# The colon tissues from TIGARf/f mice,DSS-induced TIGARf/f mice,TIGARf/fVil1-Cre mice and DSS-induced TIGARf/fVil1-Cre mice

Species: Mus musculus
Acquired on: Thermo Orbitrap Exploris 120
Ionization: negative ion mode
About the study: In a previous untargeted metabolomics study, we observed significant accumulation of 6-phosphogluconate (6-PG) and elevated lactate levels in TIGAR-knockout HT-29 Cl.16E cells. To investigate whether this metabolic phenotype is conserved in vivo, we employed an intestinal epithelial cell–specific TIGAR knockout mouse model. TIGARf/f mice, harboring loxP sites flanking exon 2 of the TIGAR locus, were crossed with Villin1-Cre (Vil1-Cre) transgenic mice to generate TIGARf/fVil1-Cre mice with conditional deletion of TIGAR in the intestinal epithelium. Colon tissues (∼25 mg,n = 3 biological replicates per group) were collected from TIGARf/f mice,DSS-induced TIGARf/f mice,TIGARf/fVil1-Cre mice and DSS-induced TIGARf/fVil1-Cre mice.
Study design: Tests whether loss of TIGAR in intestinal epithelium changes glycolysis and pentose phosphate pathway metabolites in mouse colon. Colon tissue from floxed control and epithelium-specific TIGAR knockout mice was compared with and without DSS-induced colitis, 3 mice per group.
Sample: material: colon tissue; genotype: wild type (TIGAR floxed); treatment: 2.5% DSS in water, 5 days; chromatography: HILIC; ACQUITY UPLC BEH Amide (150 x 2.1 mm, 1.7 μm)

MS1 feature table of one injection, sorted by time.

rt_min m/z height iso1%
5.31 112.923 2.2e5 -
5.31 129.019 2.1e5 -
5.31 221.031 2.0e5 -
5.31 159.030 1.8e5 -
5.31 72.993 1.7e5 -
5.31 267.073 1.3e5 -
5.31 219.978 1.9e5 -
5.31 196.994 1.6e5 -
5.31 147.030 1.4e5 -
5.31 276.072 1.3e5 -
5.32 213.017 2.4e5 -
5.32 174.992 2.6e5 -
5.32 167.878 2.5e5 -
5.32 169.062 1.4e5 -
5.33 130.087 4.7e5 -
5.33 83.025 2.2e5 -
5.34 116.035 4.7e5 -
5.34 201.013 1.5e5 -
5.34 118.993 2.5e5 -
5.34 203.023 2.0e5 -
5.35 170.833 2.0e5 -
5.35 83.025 2.3e5 -
5.35 258.075 2.2e5 10
5.35 116.973 2.1e5 -
5.35 232.975 1.5e5 -
5.36 222.098 4.8e5 12
5.37 119.947 2.2e5 -
5.39 299.006 6.8e5 -
5.39 218.006 5.9e5 -
5.39 119.947 2.0e5 -
5.39 478.986 1.5e5 -
5.39 396.982 1.5e5 -
5.39 101.024 2.4e5 -
5.40 143.991 6.1e5 -
5.40 162.940 3.9e5 -
5.40 240.970 3.8e5 -
5.40 88.040 2.2e5 -
5.40 234.976 1.0e6 -
5.40 236.971 4.2e5 -
5.40 220.996 2.2e5 -
5.40 283.029 1.4e5 -
5.42 302.055 5.7e5 10
5.42 119.947 1.8e5 -
5.42 202.026 1.5e5 -
5.43 112.923 2.0e5 -
5.44 112.986 1.1e6 -
5.44 165.034 8.0e5 5
5.44 119.017 3.0e5 -
5.44 83.025 2.2e5 -
5.44 221.067 3.1e5 10
5.45 113.024 2.0e5 -
5.45 284.062 1.9e5 13
5.45 111.020 2.7e5 -
5.46 112.986 1.1e6 -
5.46 98.025 6.2e5 -
5.46 183.027 4.7e5 7
5.46 257.043 2.3e5 -
5.46 186.002 3.7e5 6
5.47 531.351 2.9e5 30
5.49 154.037 2.2e5 -
5.49 87.020 4.3e5 -
5.49 160.062 1.7e5 -
5.50 87.009 2.0e5 -
5.50 86.025 1.7e5 -
5.51 144.030 3.5e5 6
5.51 129.031 2.3e5 -
5.51 82.030 2.1e5 -
5.51 229.008 2.1e5 -
5.51 214.008 1.8e5 -
5.51 126.020 4.0e5 6
5.51 75.009 2.2e5 -
5.52 119.947 1.5e5 -
5.53 112.986 9.7e5 -
5.54 251.071 3.3e5 8
5.54 299.073 1.5e5 -
5.54 181.048 8.5e5 6
5.54 138.042 4.7e5 5
5.54 139.026 1.5e5 -
5.56 154.947 1.8e5 -
5.56 143.991 5.4e5 -
5.57 392.081 4.2e5 14
5.57 757.519 2.2e5 40
5.57 172.958 1.9e5 -
5.57 498.355 2.5e5 26
5.57 204.078 2.2e5 -
5.57 83.025 2.0e5 -
5.57 130.051 1.8e5 -
5.58 221.031 8.1e5 -
5.58 75.009 7.6e5 -
5.58 154.051 6.6e5 -
5.58 119.017 5.7e5 -
5.58 263.097 5.1e5 12
5.58 223.020 4.9e5 -
5.58 244.083 3.7e5 12
5.58 87.009 3.3e5 -
5.58 754.545 3.0e5 41
5.58 82.030 2.8e5 -
5.58 126.056 2.8e5 -
5.58 233.087 2.6e5 -
5.58 216.088 2.1e5 -
5.58 116.035 1.9e5 -
5.58 249.150 1.9e5 15
5.58 403.000 1.8e5 -
5.58 234.098 1.8e5 -
5.58 179.056 1.6e5 -
5.58 119.035 1.4e5 -
5.58 113.024 1.3e5 -
5.58 96.046 1.3e5 -
5.58 495.380 2.7e5 31
5.58 197.093 1.3e5 -
5.59 320.997 7.5e5 9
5.59 418.974 5.3e5 12
5.59 516.951 3.0e5 -
5.59 467.349 1.7e5 -
5.60 412.957 2.1e5 -
5.60 337.974 4.5e5 -
5.60 152.996 4.2e5 -
5.60 120.032 4.0e5 -
5.60 314.980 3.0e5 -
5.60 453.896 2.5e5 -
5.60 508.886 1.5e5 -
5.60 408.911 3.1e5 -
5.60 328.900 2.5e5 -
5.60 335.930 2.0e5 -
5.60 146.046 1.5e5 -
5.61 650.873 1.0e6 18
5.61 748.850 7.9e5 17
5.61 454.917 7.7e5 18
5.61 552.896 7.4e5 15
5.61 826.856 6.6e5 22
5.61 846.827 5.8e5 19
5.61 784.788 4.8e5 -
5.61 882.764 3.8e5 28
5.61 506.888 3.4e5 -
5.61 534.883 3.2e5 -
5.61 82.762 3.0e5 -
5.61 510.934 2.8e5 -
5.61 1042.781 2.5e5 -
5.61 608.911 2.4e5 -
5.61 240.952 2.4e5 -
5.61 982.740 1.9e5 -
5.61 426.877 1.8e5 -
5.61 410.908 1.6e5 -
5.61 551.873 1.5e5 -
5.61 433.906 1.4e5 -
5.61 732.877 1.4e5 -
5.61 143.971 1.3e5 -
5.61 338.929 8.8e5 -
5.61 356.940 5.9e5 -
5.61 1038.783 5.9e5 49
5.61 71.876 5.4e5 -
5.61 436.906 4.9e5 -
5.61 686.811 4.4e5 18
5.61 588.834 3.8e5 -
5.61 924.833 3.6e5 34
5.61 355.919 3.5e5 -
5.61 632.861 3.0e5 -
5.61 604.865 2.6e5 -
5.61 132.946 2.5e5 -
5.61 72.098 2.3e5 -
5.61 730.837 2.2e5 -
5.61 340.927 2.1e5 -
5.61 649.849 1.8e5 -
5.61 634.859 1.6e5 -
5.61 706.888 1.4e5 -
5.61 524.854 1.4e5 -
5.61 536.882 1.3e5 -
5.61 144.973 1.3e5 -
5.62 203.087 4.7e5 -
5.62 944.803 3.9e5 -
5.62 139.976 3.2e5 -
5.62 786.786 2.6e5 -
5.62 1022.809 2.2e5 -
5.62 438.904 1.6e5 -
5.62 93.648 1.5e5 -
5.62 622.832 1.3e5 -
5.62 310.934 3.2e5 -
5.62 980.741 2.9e5 -
5.62 257.969 1.5e5 -
5.63 632.900 7.1e5 18
5.63 926.834 2.2e5 -
5.63 590.832 1.5e5 -
5.64 338.968 6.8e5 -
5.64 93.021 2.7e5 -
5.64 163.061 2.6e5 -
5.64 866.791 1.4e5 -
5.64 159.965 6.0e5 -
5.64 810.882 1.9e5 -
5.64 768.814 1.8e5 29
5.64 714.903 1.5e5 -
5.65 712.905 3.1e5 -
5.65 418.974 1.0e6 11
5.65 516.951 5.1e5 16
5.65 614.928 4.6e5 19
5.65 670.837 1.6e5 -
5.65 696.931 1.3e5 -
5.66 495.380 3.6e5 27
5.66 127.001 2.1e5 -
5.66 598.954 2.1e5 -
5.66 223.020 9.4e5 6
5.66 87.009 6.7e5 -
5.66 403.000 3.2e5 -
5.66 500.977 2.0e5 -
5.67 467.349 2.1e5 31
5.67 249.150 2.1e5 -
5.67 129.019 1.8e5 -
5.67 439.317 1.4e5 29
5.68 498.355 1.9e5 -
5.68 140.035 9.1e5 7
5.68 279.092 2.8e5 20
5.68 244.083 2.8e5 15
5.68 328.045 2.2e5 -
5.68 287.994 2.2e5 18
5.68 88.004 2.0e5 -
5.68 154.051 1.5e5 -
5.68 263.097 1.3e5 -
5.69 119.017 1.0e6 6
5.69 170.046 4.1e5 -
5.69 184.062 3.4e5 -
5.69 129.019 3.0e5 -
5.69 75.009 5.3e5 -
5.69 99.009 2.2e5 -
5.69 85.030 5.1e5 5
5.69 143.035 3.6e5 7
5.69 263.059 2.7e5 -
5.69 131.035 2.5e5 -
5.69 88.004 2.3e5 -
5.69 73.030 2.2e5 -
5.69 149.046 1.8e5 -
5.69 281.070 1.4e5 -
5.70 161.046 5.1e5 7
5.70 198.075 2.9e5 -
5.70 82.030 1.6e5 -
5.70 95.014 1.3e5 -
5.70 296.135 3.1e5 15
5.70 152.996 1.4e5 -
5.71 269.088 2.4e5 -
5.71 112.986 8.7e5 -
5.72 111.020 2.4e5 -
5.72 314.065 2.0e5 -
5.72 396.218 1.7e5 -
5.72 299.006 2.1e5 -
5.72 172.958 1.3e5 -
5.73 143.991 4.7e5 -
5.73 204.078 1.5e5 -
5.73 154.947 1.3e5 -
5.74 184.098 1.5e5 -
5.74 116.973 1.3e5 -
5.74 182.032 1.0e6 5
5.74 139.026 6.1e5 4
5.74 387.026 3.1e5 12
5.74 162.940 1.6e5 -
5.75 305.023 7.3e5 10
5.75 96.020 3.4e5 -
5.75 179.997 2.3e5 -
5.75 166.029 1.9e5 -
5.76 341.083 6.3e5 11
5.76 242.052 3.1e5 7
5.76 83.025 3.1e5 -
5.76 79.957 1.6e5 -
5.76 112.986 9.5e5 -
5.76 367.105 8.7e5 15
5.76 366.108 2.5e5 -
5.76 188.014 2.1e5 -
5.77 144.030 7.1e5 -
5.77 224.959 2.0e5 -
5.77 221.984 1.6e5 -
5.77 210.981 1.4e5 -
5.77 288.014 1.3e5 -
5.77 185.022 1.0e6 -
5.77 126.020 7.8e5 -
5.77 304.071 3.9e5 -
5.77 580.971 3.4e5 -
5.77 364.091 3.3e5 -
5.77 515.977 1.3e5 -
5.77 543.015 3.8e5 -
5.77 558.989 3.8e5 -
5.77 433.974 3.0e5 -
5.78 278.981 3.1e5 -
5.78 145.014 2.7e5 -
5.78 261.979 1.4e5 -
5.78 396.018 5.0e5 -
5.78 787.036 3.9e5 -
5.78 81.953 2.2e5 -
5.78 912.051 2.0e5 -
5.78 94.981 1.6e5 -
5.78 205.922 1.4e5 -
5.79 521.033 1.1e6 16
5.79 874.095 1.1e6 30
5.79 771.062 6.8e5 16
5.79 537.007 6.7e5 14
5.79 999.110 4.9e5 33
5.79 896.077 4.2e5 -
5.79 288.974 3.0e5 -
5.79 80.965 2.5e5 -
5.79 137.987 2.4e5 -
5.79 411.993 2.4e5 -
5.79 662.022 2.4e5 -
5.79 789.034 1.4e5 -
5.79 125.004 6.6e5 -
5.79 646.048 4.3e5 23
5.79 165.019 3.4e5 -
5.79 82.030 3.4e5 -
5.79 122.976 3.1e5 -
5.79 134.895 3.1e5 -
5.79 203.087 3.0e5 -
5.79 106.981 2.8e5 -
5.79 1021.091 2.8e5 42
5.79 121.030 2.7e5 -
5.79 898.074 1.7e5 -
5.80 114.056 1.0e6 -
5.80 116.035 6.9e5 -
5.80 74.025 3.1e5 -
5.80 809.018 2.9e5 -
5.80 793.044 2.7e5 -
5.80 98.025 2.6e5 -
5.80 116.929 2.6e5 -
5.80 934.032 1.7e5 -
5.80 684.004 1.6e5 -
5.80 918.059 1.5e5 -
5.80 211.001 6.0e5 -
5.80 281.997 2.2e5 -
5.80 668.030 1.9e5 -
5.80 217.083 1.5e5 -
5.80 831.000 1.4e5 -
5.80 353.006 1.3e5 -
5.81 418.000 5.0e5 -
5.81 580.971 3.6e5 -
5.81 564.997 2.7e5 -
5.81 118.993 1.8e5 -
5.81 387.107 1.8e5 -
5.81 515.977 1.6e5 -
5.81 206.010 1.1e6 4
5.81 112.986 8.6e5 -
5.81 210.981 2.1e5 -
5.81 231.023 1.7e5 -
5.81 100.004 1.5e5 -
5.81 435.010 1.3e5 -
5.82 167.878 2.4e5 -
5.82 224.959 2.2e5 -
5.82 370.016 1.7e5 -
5.82 288.014 1.5e5 -
5.82 229.008 1.5e5 -
5.82 409.311 1.1e6 31
5.82 341.083 8.0e5 12
5.82 278.088 4.9e5 11
5.82 158.939 2.9e5 -
5.82 314.065 2.4e5 -
5.82 169.878 1.9e5 -
5.82 325.089 1.7e5 -
5.82 260.078 1.3e5 -
5.82 398.123 1.3e5 -
5.83 96.020 6.0e5 -
5.83 267.010 1.8e5 -
5.83 112.986 7.3e5 -
5.84 221.031 1.9e5 -
5.84 210.038 4.4e5 6
5.84 204.078 2.1e5 15
5.85 127.001 2.0e5 -
5.86 116.972 1.7e5 -
5.86 119.947 1.4e5 -
5.86 141.010 1.3e5 -
5.86 143.991 6.3e5 -
5.86 162.940 1.9e5 -
5.88 87.009 3.4e5 -
5.89 103.040 1.3e5 -
5.90 319.095 6.7e5 12
5.90 112.986 6.3e5 -
5.90 322.069 5.3e5 8
5.90 119.947 1.7e5 -
5.90 89.024 9.0e5 -
5.90 87.009 3.8e5 -
5.91 119.976 2.3e5 -
5.93 143.991 6.7e5 -
5.93 132.030 2.4e5 -
5.95 127.001 2.3e5 -
5.95 119.947 1.7e5 -
5.95 360.071 1.4e5 17
5.97 127.001 2.2e5 -
5.97 112.986 4.9e5 -
5.97 181.029 3.2e5 -
5.98 89.024 7.5e5 -
5.98 232.925 1.6e5 -
5.99 89.024 6.8e5 -
5.99 495.170 4.9e5 22
6.00 154.947 2.2e5 -
6.00 172.958 2.2e5 -
6.00 83.025 1.9e5 -
6.00 87.009 3.2e5 -
6.02 111.020 1.5e5 -
6.02 498.355 5.0e5 30
6.02 470.323 2.5e5 -
6.02 83.025 2.4e5 -
6.02 442.291 1.5e5 -
6.02 672.971 1.4e5 -
6.03 87.009 6.8e5 -
6.03 432.174 2.1e5 -
6.03 72.993 1.5e5 -
6.03 836.977 1.3e5 -
6.03 89.024 7.5e5 -
